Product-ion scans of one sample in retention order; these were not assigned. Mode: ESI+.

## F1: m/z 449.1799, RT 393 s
135.0809 <0.076> 145.1015 <0.075> 171.1175 <0.071> 199.1120 <0.074> 325.1452 <0.098> 339.1598 <0.087> 343.1553 <0.079> 367.1929 <0.068> 371.1464 <0.106> 385.1616 <0.104> 385.2090 <0.094> 403.1773 <0.073> 413.1999 <0.085> 417.1546 <0.101> 431.1638 <0.172> 431.2165 <0.069> 447.3496 <0.082> 449.1816 <1.000>

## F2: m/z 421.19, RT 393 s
157.1009 <0.143> 199.1116 <0.149> 227.1070 <0.143> 241.1230 <0.148> 255.1373 <0.144> 269.1514 <0.153> 297.1483 <0.219> 311.1642 <0.174> 315.1589 <0.144> 325.1435 <0.208> 329.1750 <0.144> 339.1590 <0.193> 343.1551 <0.210> 357.1700 <0.251> 375.1808 <0.158> 385.1646 <0.244> 403.1768 <0.353> 421.1868 <1.000>

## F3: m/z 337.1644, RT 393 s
159.1169 <0.303> 171.1168 <0.320> 173.0963 <0.303> 175.1121 <0.316> 189.0912 <0.307> 203.1071 <0.328> 213.1277 <0.321> 217.1227 <0.368> 227.1432 <0.294> 231.1378 <0.424> 245.1531 <0.414> 259.1333 <0.409> 273.1484 <0.673> 277.1072 <0.370> 291.1591 <0.518> 301.1429 <0.547> 319.1544 <0.853> 337.1647 <1.000>

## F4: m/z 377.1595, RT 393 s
119.0855 <0.113> 171.1167 <0.117> 199.1115 <0.116> 211.1119 <0.126> 225.1281 <0.113> 253.1221 <0.128> 271.1326 <0.163> 285.1490 <0.127> 299.1281 <0.153> 313.1429 <0.208> 313.1797 <0.156> 317.1387 <0.123> 331.1540 <0.179> 341.1383 <0.122> 341.1755 <0.146> 359.1489 <0.262> 359.1867 <0.195> 377.1586 <1.000>

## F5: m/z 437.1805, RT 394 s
95.0855 <0.144> 107.0853 <0.162> 109.0649 <0.147> 229.1223 <0.152> 253.1228 <0.165> 267.1375 <0.140> 271.1326 <0.150> 295.1326 <0.140> 299.1270 <0.151> 313.1430 <0.191> 355.1915 <0.142> 359.1495 <0.220> 373.1624 <0.200> 373.2017 <0.143> 401.1519 <0.197> 405.1558 <0.181> 419.1662 <0.260> 437.1860 <1.000>

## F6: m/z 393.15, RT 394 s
157.1013 <0.111> 199.1124 <0.111> 227.1428 <0.112> 241.1233 <0.136> 255.1379 <0.119> 269.1184 <0.118> 269.1530 <0.136> 283.1329 <0.117> 287.1277 <0.131> 301.1428 <0.113> 311.1639 <0.128> 315.1225 <0.131> 315.1593 <0.136> 329.1750 <0.192> 357.1698 <0.199> 375.1395 <0.170> 375.1838 <0.223> 393.1527 <1.000>

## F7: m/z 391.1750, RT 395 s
119.0857 <0.093> 149.0235 <1.000> 167.0341 <0.141> 173.0966 <0.088> 225.1271 <0.102> 243.1370 <0.122> 253.1227 <0.090> 267.1382 <0.155> 285.1483 <0.137> 295.1322 <0.100> 313.1434 <0.128> 327.1588 <0.194> 331.1541 <0.130> 345.1710 <0.149> 355.1542 <0.134> 359.1530 <0.111> 373.1653 <0.256> 391.1752 <0.805>

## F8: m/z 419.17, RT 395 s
145.1014 <0.062> 161.0962 <0.065> 163.0754 <0.061> 211.1123 <0.063> 253.1223 <0.064> 313.1434 <0.064> 327.1588 <0.062> 337.1794 <0.060> 341.1396 <0.084> 355.1523 <0.084> 355.1929 <0.118> 373.1628 <0.082> 383.1433 <0.074> 383.1877 <0.061> 387.1439 <0.092> 401.1551 <0.180> 401.1986 <0.085> 419.1683 <1.000>

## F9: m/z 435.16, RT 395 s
107.0856 <0.083> 114.0916 <0.213> 119.0856 <0.079> 131.1181 <0.193> 133.1008 <0.091> 145.1011 <0.089> 159.0806 <0.082> 199.1803 <0.105> 241.1224 <0.084> 297.1473 <0.081> 311.1638 <0.116> 353.1748 <0.129> 357.1720 <0.086> 371.1864 <0.159> 399.1802 <0.125> 403.1400 <0.084> 417.1942 <0.211> 435.1581 <1.000>

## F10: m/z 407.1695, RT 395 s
215.1078 <0.591> 225.1284 <0.515> 243.1022 <0.476> 253.1230 <0.493> 257.1180 <0.511> 271.1331 <0.544> 285.1483 <0.730> 303.1594 <0.498> 313.1430 <0.759> 327.1588 <0.608> 331.1542 <0.786> 345.1705 <0.875> 355.1527 <0.491> 359.1497 <0.531> 363.1825 <0.549> 373.1648 <0.811> 391.1284 <0.490> 391.1779 <1.000>

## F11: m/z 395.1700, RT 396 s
157.1012 <0.279> 215.1072 <0.242> 229.1221 <0.228> 243.1385 <0.315> 257.1175 <0.269> 271.1326 <0.350> 285.1483 <0.280> 289.1436 <0.280> 299.1276 <0.403> 303.1592 <0.228> 313.1426 <0.294> 317.1386 <0.427> 331.1543 <0.441> 335.1493 <0.266> 349.1638 <0.264> 359.1478 <0.381> 377.1584 <0.597> 395.1691 <1.000>

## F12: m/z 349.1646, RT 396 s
107.0856 <0.190> 157.1014 <0.257> 173.0962 <0.183> 187.1119 <0.180> 197.1333 <0.201> 211.1479 <0.187> 225.1273 <0.279> 229.1225 <0.252> 243.1380 <0.344> 257.1531 <0.409> 271.1326 <0.295> 285.1484 <0.560> 289.1438 <0.253> 303.1590 <0.495> 313.1426 <0.262> 331.1539 <0.811> 331.1907 <0.268> 349.1644 <1.000>

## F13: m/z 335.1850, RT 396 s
105.0700 <0.081> 107.0856 <0.108> 109.0648 <0.089> 119.0856 <0.194> 121.0649 <0.185> 147.0805 <0.077> 157.1015 <0.080> 159.1172 <0.081> 167.0706 <0.140> 171.1169 <0.078> 173.0964 <0.084> 229.1227 <0.095> 243.1382 <0.088> 271.1329 <0.094> 289.1433 <0.115> 317.1380 <0.138> 317.1750 <0.137> 335.1856 <1.000>

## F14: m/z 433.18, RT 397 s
107.0856 <0.501> 109.0650 <0.497> 119.0857 <0.424> 149.0962 <0.408> 157.1017 <0.391> 199.1121 <0.387> 253.1222 <0.388> 309.1479 <0.569> 313.1420 <0.425> 323.1648 <0.512> 327.1586 <0.526> 341.1754 <0.500> 355.1548 <0.536> 369.1706 <0.813> 387.1807 <0.606> 397.1646 <0.510> 401.1624 <0.528> 415.1715 <1.000>

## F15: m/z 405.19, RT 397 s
119.0856 <0.148> 211.1126 <0.170> 253.1232 <0.165> 267.1377 <0.157> 281.1535 <0.184> 299.1631 <0.180> 313.1437 <0.201> 313.1799 <0.164> 323.1636 <0.181> 327.1225 <0.148> 341.1753 <0.318> 359.1485 <0.179> 359.1870 <0.293> 369.1708 <0.265> 373.1246 <0.190> 387.1343 <0.205> 387.1824 <0.417> 405.1922 <1.000>

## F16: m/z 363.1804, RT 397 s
157.1013 <0.200> 171.1171 <0.195> 243.1005 <0.184> 257.1174 <0.188> 257.1537 <0.301> 271.1334 <0.185> 271.1692 <0.319> 281.1532 <0.219> 285.1116 <0.187> 285.1485 <0.227> 299.1635 <0.459> 303.1592 <0.255> 317.1387 <0.217> 317.1747 <0.398> 327.1593 <0.376> 345.1334 <0.249> 345.1701 <0.604> 363.1805 <1.000>

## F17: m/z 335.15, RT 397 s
109.0649 <0.282> 119.0855 <0.394> 121.0648 <0.370> 145.1011 <0.230> 159.1170 <0.258> 167.0707 <0.253> 171.1169 <0.259> 215.1071 <0.246> 229.1225 <0.282> 243.1381 <0.331> 271.1330 <0.355> 271.1692 <0.314> 289.1433 <0.467> 289.1796 <0.234> 299.1636 <0.246> 317.1385 <0.432> 317.1750 <0.475> 335.1476 <1.000>

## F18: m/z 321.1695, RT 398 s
133.1011 <0.249> 145.1012 <0.245> 159.1172 <0.252> 171.1166 <0.245> 173.0961 <0.275> 201.1272 <0.248> 215.1431 <0.233> 229.1225 <0.233> 243.1018 <0.239> 243.1382 <0.249> 257.1536 <0.472> 261.1480 <0.315> 275.1282 <0.251> 275.1641 <0.430> 285.1483 <0.372> 303.1229 <0.282> 303.1587 <0.713> 321.1694 <1.000>

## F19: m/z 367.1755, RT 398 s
159.1172 <0.533> 171.1171 <0.457> 173.0971 <0.487> 187.1114 <0.474> 201.0914 <0.526> 229.1223 <0.686> 243.1377 <0.628> 247.1328 <0.446> 257.1528 <0.447> 261.1479 <0.463> 271.1331 <0.562> 285.1480 <0.560> 289.1434 <0.675> 303.1586 <0.731> 321.1696 <0.499> 331.1540 <0.773> 349.1657 <0.967> 367.1748 <1.000>

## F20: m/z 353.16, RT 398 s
159.1170 <0.410> 171.1171 <0.384> 173.0960 <0.425> 187.1121 <0.500> 201.0910 <0.369> 215.1071 <0.591> 229.1228 <0.583> 233.1170 <0.383> 243.1382 <0.423> 247.1324 <0.511> 257.1171 <0.382> 275.1275 <0.592> 289.1433 <0.608> 293.1394 <0.373> 307.1535 <0.516> 317.1380 <0.436> 335.1487 <0.802> 353.1569 <1.000>

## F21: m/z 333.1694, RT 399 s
107.0856 <0.140> 119.0856 <0.171> 121.0650 <0.176> 145.1011 <0.156> 157.1013 <0.148> 171.1169 <0.188> 213.1274 <0.166> 227.1073 <0.150> 227.1429 <0.191> 241.1583 <0.149> 269.1535 <0.258> 273.1486 <0.162> 287.1296 <0.141> 287.1642 <0.289> 297.1480 <0.157> 315.1220 <0.159> 315.1586 <0.458> 333.1696 <1.000>

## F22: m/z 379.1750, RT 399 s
171.1173 <0.184> 199.1123 <0.183> 213.1273 <0.189> 227.1069 <0.217> 241.1225 <0.238> 255.1384 <0.310> 269.1534 <0.227> 273.1160 <0.192> 273.1447 <0.213> 283.1329 <0.221> 297.1483 <0.243> 301.1433 <0.377> 315.1586 <0.462> 319.1551 <0.261> 333.1698 <0.350> 343.1548 <0.351> 361.1657 <0.549> 379.1751 <1.000>

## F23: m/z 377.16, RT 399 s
157.1013 <0.104> 225.1280 <0.122> 229.1226 <0.105> 243.1379 <0.105> 253.1226 <0.146> 271.1328 <0.138> 285.1483 <0.180> 299.1273 <0.144> 313.1430 <0.174> 313.1793 <0.121> 317.1382 <0.117> 331.1537 <0.211> 331.1908 <0.113> 341.1758 <0.130> 345.1330 <0.135> 359.1490 <0.273> 359.1864 <0.181> 377.1584 <1.000>

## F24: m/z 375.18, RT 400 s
107.0857 <0.115> 133.1014 <0.129> 145.1014 <0.120> 185.0964 <0.130> 209.1320 <0.157> 227.1077 <0.117> 251.1431 <0.126> 255.1382 <0.134> 269.1536 <0.205> 283.1697 <0.181> 297.1477 <0.132> 311.1641 <0.237> 315.1598 <0.146> 329.1754 <0.263> 339.1598 <0.198> 357.1323 <0.142> 357.1707 <0.415> 375.1803 <1.000>

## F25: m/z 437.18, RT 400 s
109.0648 <0.133> 123.0805 <0.144> 157.1016 <0.152> 199.1116 <0.139> 225.1280 <0.131> 285.1485 <0.138> 313.1425 <0.177> 327.1219 <0.132> 345.1689 <0.139> 355.1539 <0.168> 359.1486 <0.163> 373.1635 <0.151> 377.1578 <0.146> 401.1594 <0.164> 401.1967 <0.151> 405.1562 <0.147> 419.1642 <0.202> 437.1836 <1.000>

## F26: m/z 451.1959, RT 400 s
83.0494 <0.244> 123.0805 <0.262> 133.1012 <0.243> 135.0805 <0.237> 241.1221 <0.231> 253.1223 <0.233> 257.1177 <0.264> 295.1333 <0.252> 313.1425 <0.324> 355.1538 <0.302> 369.1684 <0.231> 373.1663 <0.281> 387.1792 <0.236> 415.1700 <0.299> 419.1738 <0.217> 433.1869 <0.372> 447.3492 <0.240> 451.2017 <1.000>

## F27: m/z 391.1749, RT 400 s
149.0235 <1.000> 167.0346 <0.117> 253.1221 <0.100> 267.1383 <0.111> 271.1329 <0.122> 281.1541 <0.097> 283.1698 <0.100> 285.1487 <0.120> 299.1639 <0.115> 313.1431 <0.149> 327.1595 <0.211> 331.1544 <0.124> 345.1700 <0.173> 355.1539 <0.108> 359.1508 <0.113> 373.1622 <0.258> 373.2024 <0.103> 391.1744 <0.848>

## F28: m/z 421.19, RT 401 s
109.0651 <0.135> 119.0854 <0.130> 157.1012 <0.148> 227.1072 <0.146> 241.1229 <0.149> 255.1375 <0.138> 269.1531 <0.159> 297.1480 <0.188> 311.1643 <0.181> 315.1583 <0.156> 325.1443 <0.179> 343.1545 <0.176> 357.1696 <0.225> 375.1812 <0.189> 385.1628 <0.153> 389.1646 <0.137> 403.1735 <0.282> 421.1875 <1.000>

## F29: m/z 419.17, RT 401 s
119.0856 <0.067> 147.0803 <0.056> 195.1172 <0.054> 267.1381 <0.057> 295.1324 <0.055> 309.1485 <0.053> 313.1440 <0.063> 327.1601 <0.056> 337.1800 <0.069> 341.1391 <0.060> 355.1537 <0.081> 355.1927 <0.079> 373.1649 <0.083> 383.1898 <0.093> 387.1429 <0.069> 401.1527 <0.129> 401.1985 <0.093> 419.1684 <1.000>

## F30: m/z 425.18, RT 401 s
83.0493 <0.738> 105.0700 <0.689> 109.0650 <0.888> 119.0857 <0.663> 189.0913 <0.669> 215.1074 <0.709> 255.1017 <0.657> 255.1382 <0.677> 269.1172 <0.897> 283.1326 <0.753> 287.1283 <0.778> 301.1434 <0.969> 315.1590 <0.804> 347.1494 <0.990> 361.1658 <0.701> 389.1539 <0.834> 407.1681 <1.000> 407.2206 <0.806>

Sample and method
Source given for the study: environmental samples
Acquired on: Q Exactive
Study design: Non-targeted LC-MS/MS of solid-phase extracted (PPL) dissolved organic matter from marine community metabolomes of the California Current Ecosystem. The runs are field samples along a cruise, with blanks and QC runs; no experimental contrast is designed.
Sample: method: C18 reverse phase, positive ESI, Q Exactive; extract: PPL solid-phase extraction, methanol elution; material: seawater dissolved organic matter; latitude and longitude as deposited: 34.85 N, 121.53 W
Title: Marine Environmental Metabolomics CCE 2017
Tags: Metabolomics, Dissolved Organic Matter, DOM, Environmental Metabolomics
